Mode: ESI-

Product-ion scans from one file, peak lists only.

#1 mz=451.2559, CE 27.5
ion 59.0126: 100
ion 71.0127: 14
ion 85.0284: 6
ion 89.0234: 9
ion 96.9591: 37
ion 101.0235: 10
ion 113.0235: 6
ion 119.0339: 4
ion 125.0236: 5
ion 151.0032: 5
ion 161.0449: 8
ion 341.0674: 5
ion 391.2344: 48
ion 392.2380: 4

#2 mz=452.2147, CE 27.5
ion 59.0126: 9
ion 61.9871: 100
ion 392.2272: 4

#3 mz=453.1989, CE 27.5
ion 59.0126: 100
ion 69.9585: 4
ion 71.0127: 35
ion 73.0284: 16
ion 85.0284: 12
ion 87.0077: 8
ion 89.0234: 35
ion 101.0235: 45
ion 103.0390: 13
ion 113.0235: 9
ion 119.0342: 14
ion 125.0237: 5
ion 131.0342: 10
ion 143.0344: 9
ion 145.0497: 4
ion 151.0028: 5
ion 163.0606: 57
ion 179.0556: 6
ion 205.0713: 16
ion 261.1343: 5
ion 265.0929: 7
ion 393.1773: 46

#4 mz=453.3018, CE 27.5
ion 59.0127: 1
ion 162.8387: 1
ion 291.1975: 1
ion 453.3018: 100

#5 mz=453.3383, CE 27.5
ion 59.0126: 1
ion 90.9073: 1
ion 224.1093: 1
ion 453.3390: 100

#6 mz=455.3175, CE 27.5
ion 59.0126: 3
ion 71.0127: 5
ion 81.0335: 1
ion 83.0491: 1
ion 97.0285: 2
ion 109.0650: 12
ion 110.0365: 1
ion 121.0650: 1
ion 135.0807: 2
ion 136.0520: 1
ion 142.0269: 2
ion 161.0956: 1
ion 163.1123: 6
ion 181.1224: 2
ion 183.1385: 2
ion 185.1174: 1
ion 199.0972: 2
ion 207.1024: 17
ion 208.1052: 1
ion 211.1338: 10
ion 225.1130: 5
ion 227.2019: 4
ion 277.1814: 11
ion 279.1967: 1
ion 295.1919: 5
ion 369.2281: 6
ion 455.3168: 100

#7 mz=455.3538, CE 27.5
ion 407.3304: 1
ion 455.3537: 100

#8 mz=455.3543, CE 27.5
ion 69.5413: 2
ion 455.3540: 100

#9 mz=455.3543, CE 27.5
ion 455.3541: 100

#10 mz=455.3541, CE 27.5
ion 59.0126: 1
ion 383.2968: 1
ion 393.3163: 1
ion 411.3279: 2
ion 455.3546: 100

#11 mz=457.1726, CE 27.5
ion 59.0126: 69
ion 69.0334: 8
ion 71.0127: 71
ion 73.0283: 11
ion 81.0335: 5
ion 83.0128: 5
ion 85.0284: 8
ion 89.0233: 100
ion 97.0285: 13
ion 99.0078: 17
ion 101.0234: 16
ion 113.0235: 7
ion 115.0392: 9
ion 125.0237: 48
ion 131.0342: 13
ion 148.0523: 61
ion 149.0450: 15
ion 163.0759: 17
ion 191.0556: 8
ion 233.0668: 38
ion 293.0883: 32

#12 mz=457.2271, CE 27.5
ion 99.9249: 4
ion 115.9198: 100
ion 116.9278: 5
ion 172.9546: 5
ion 457.2271: 6

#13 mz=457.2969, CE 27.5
ion 59.0127: 1
ion 61.9871: 1
ion 96.9592: 1
ion 395.2929: 1
ion 413.3071: 1
ion 457.2965: 100

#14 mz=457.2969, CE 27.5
ion 59.0125: 1
ion 73.0283: 1
ion 395.2953: 1
ion 413.3062: 1
ion 457.2965: 100

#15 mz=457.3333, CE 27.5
ion 59.0126: 1
ion 457.3330: 100

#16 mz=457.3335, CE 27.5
ion 59.0126: 4
ion 297.2443: 1
ion 339.2546: 1
ion 457.3333: 100

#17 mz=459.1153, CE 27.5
ion 59.0127: 11
ion 71.0126: 4
ion 75.0076: 33
ion 89.0233: 7
ion 133.0286: 11
ion 135.0291: 100
ion 135.0444: 83
ion 151.0399: 5
ion 161.0239: 75
ion 179.0346: 95
ion 297.0594: 8
ion 323.0776: 51
ion 341.0887: 52
ion 459.1152: 50

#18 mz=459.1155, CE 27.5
ion 75.0077: 8
ion 135.0291: 39
ion 135.0443: 83
ion 161.0237: 18
ion 179.0345: 100
ion 297.0610: 7
ion 323.0775: 17
ion 341.0885: 27
ion 459.1153: 49

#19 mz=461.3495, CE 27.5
ion 59.0126: 100

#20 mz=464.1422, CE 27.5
ion 59.0126: 6
ion 61.9871: 100
ion 376.1159: 4

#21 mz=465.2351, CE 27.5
ion 57.0334: 9
ion 59.0126: 100
ion 71.0127: 40
ion 72.9920: 4
ion 85.0283: 10
ion 89.0234: 42
ion 97.0288: 5
ion 101.0234: 23
ion 113.0237: 14
ion 119.0341: 19
ion 125.0236: 9
ion 135.0445: 17
ion 141.0185: 5
ion 149.0966: 10
ion 161.0452: 7
ion 167.1074: 18
ion 179.0347: 10
ion 179.0552: 11
ion 243.1605: 5
ion 259.0621: 4
ion 275.0561: 6
ion 303.0517: 21
ion 405.2139: 82
ion 406.2184: 5

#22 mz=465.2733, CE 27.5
ion 59.0126: 51
ion 71.0127: 12
ion 73.0284: 5
ion 83.0128: 3
ion 85.0285: 7
ion 101.0235: 11
ion 113.0235: 5
ion 119.0494: 3
ion 151.0029: 3
ion 163.0397: 2
ion 301.0355: 4
ion 302.0388: 3
ion 303.0418: 6
ion 341.0673: 3
ion 405.2509: 2
ion 447.0753: 2
ion 447.2607: 3
ion 465.2712: 100

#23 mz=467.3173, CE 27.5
ion 467.3174: 100

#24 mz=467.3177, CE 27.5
ion 69.2409: 3
ion 353.2489: 1
ion 421.3137: 1
ion 467.3176: 100

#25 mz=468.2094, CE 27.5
ion 59.0126: 7
ion 61.9871: 100
ion 151.0026: 5

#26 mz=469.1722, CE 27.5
ion 57.0334: 61
ion 59.0126: 12
ion 61.9871: 7
ion 71.0126: 5
ion 99.0441: 43
ion 101.0235: 13
ion 125.0236: 18
ion 148.0523: 100
ion 161.0449: 5
ion 163.0759: 89

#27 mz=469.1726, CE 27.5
ion 57.0334: 66
ion 59.0126: 13
ion 61.9872: 8
ion 71.0127: 6
ion 99.0442: 46
ion 101.0236: 13
ion 125.0238: 20
ion 148.0525: 94
ion 161.0452: 5
ion 163.0761: 100

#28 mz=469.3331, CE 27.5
ion 469.3330: 100

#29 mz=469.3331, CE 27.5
ion 451.2857: 1
ion 469.3333: 100

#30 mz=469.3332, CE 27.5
ion 69.6774: 1
ion 160.0159: 1
ion 175.0396: 1
ion 469.3332: 100

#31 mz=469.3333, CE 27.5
ion 469.3330: 100

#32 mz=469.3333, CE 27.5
ion 423.2906: 1
ion 425.3073: 1
ion 451.2871: 1
ion 469.3341: 100

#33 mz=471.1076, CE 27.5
ion 59.0126: 6
ion 107.0493: 7
ion 109.0285: 12
ion 151.0394: 100
ion 273.0774: 28
ion 341.0674: 6
ion 435.1308: 41

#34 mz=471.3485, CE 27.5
ion 69.9449: 1
ion 407.3333: 1
ion 471.3485: 100

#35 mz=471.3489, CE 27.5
ion 471.3488: 100

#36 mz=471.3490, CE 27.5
ion 471.3487: 100

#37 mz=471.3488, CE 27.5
ion 69.4565: 1
ion 471.3488: 100

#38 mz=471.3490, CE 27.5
ion 409.3125: 1
ion 471.3490: 100

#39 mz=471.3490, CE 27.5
ion 409.3125: 1
ion 471.3490: 100

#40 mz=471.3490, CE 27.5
ion 471.3488: 100

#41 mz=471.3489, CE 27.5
ion 69.9318: 2
ion 443.0773: 1
ion 471.3488: 100

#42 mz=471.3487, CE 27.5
ion 59.0127: 1
ion 254.9973: 1
ion 373.3559: 1
ion 471.3489: 100

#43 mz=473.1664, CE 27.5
ion 57.0334: 4
ion 59.0126: 31
ion 71.0127: 30
ion 72.9920: 6
ion 75.0076: 22
ion 85.0284: 34
ion 87.0077: 11
ion 89.0234: 9
ion 95.0127: 6
ion 99.0078: 13
ion 113.0236: 48
ion 135.1170: 5
ion 167.0345: 12
ion 179.1075: 12
ion 249.0616: 26
ion 255.0301: 6
ion 267.0725: 100
ion 273.0773: 16
ion 328.0469: 5
ion 429.1773: 39
ion 473.1673: 61

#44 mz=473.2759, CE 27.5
ion 59.0126: 39
ion 71.0127: 47
ion 89.0233: 49
ion 101.0235: 13
ion 113.0233: 12
ion 119.0343: 9
ion 161.0449: 6
ion 179.0556: 17
ion 195.1396: 9
ion 223.1348: 6
ion 275.2032: 7
ion 277.2177: 29
ion 293.2128: 100
ion 294.2164: 10
ion 411.3268: 5

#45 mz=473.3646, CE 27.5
ion 59.0127: 3
ion 71.0127: 2
ion 89.0233: 3
ion 101.0235: 1
ion 113.0235: 1
ion 179.0554: 1
ion 277.2180: 2
ion 293.2128: 6
ion 411.3270: 1
ion 473.3645: 100

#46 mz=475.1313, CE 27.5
ion 71.0127: 15
ion 115.0029: 40
ion 132.8857: 4
ion 133.0135: 100
ion 133.0500: 11

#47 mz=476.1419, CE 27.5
ion 57.0334: 25
ion 59.0126: 32
ion 61.9871: 100
ion 71.0127: 7
ion 99.0442: 28
ion 101.0234: 11
ion 125.0236: 11
ion 269.1035: 7
ion 311.1146: 5
ion 413.1460: 14

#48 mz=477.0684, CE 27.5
ion 59.0126: 5
ion 161.0238: 5
ion 187.0397: 6
ion 203.0348: 5
ion 215.0347: 14
ion 217.0140: 13
ion 231.0301: 5
ion 243.0301: 6
ion 259.0252: 10
ion 269.0091: 4
ion 287.0202: 100
ion 288.0236: 5

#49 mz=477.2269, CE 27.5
ion 59.0126: 100
ion 69.0335: 5
ion 141.0186: 7
ion 209.1181: 7
ion 289.1815: 9
ion 291.1975: 9
ion 307.1931: 6
ion 309.2078: 6
ion 477.2240: 4

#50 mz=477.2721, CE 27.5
ion 59.0127: 100
ion 61.9872: 19
ion 71.0127: 43
ion 73.0284: 12
ion 83.0128: 4
ion 85.0284: 15
ion 89.0234: 21
ion 99.0077: 6
ion 101.0235: 29
ion 113.0235: 19
ion 119.0341: 8
ion 120.9958: 8
ion 135.0293: 8
ion 161.0450: 21
ion 289.0720: 4
ion 417.2505: 75
ion 418.2545: 7

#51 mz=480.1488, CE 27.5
ion 61.9872: 100
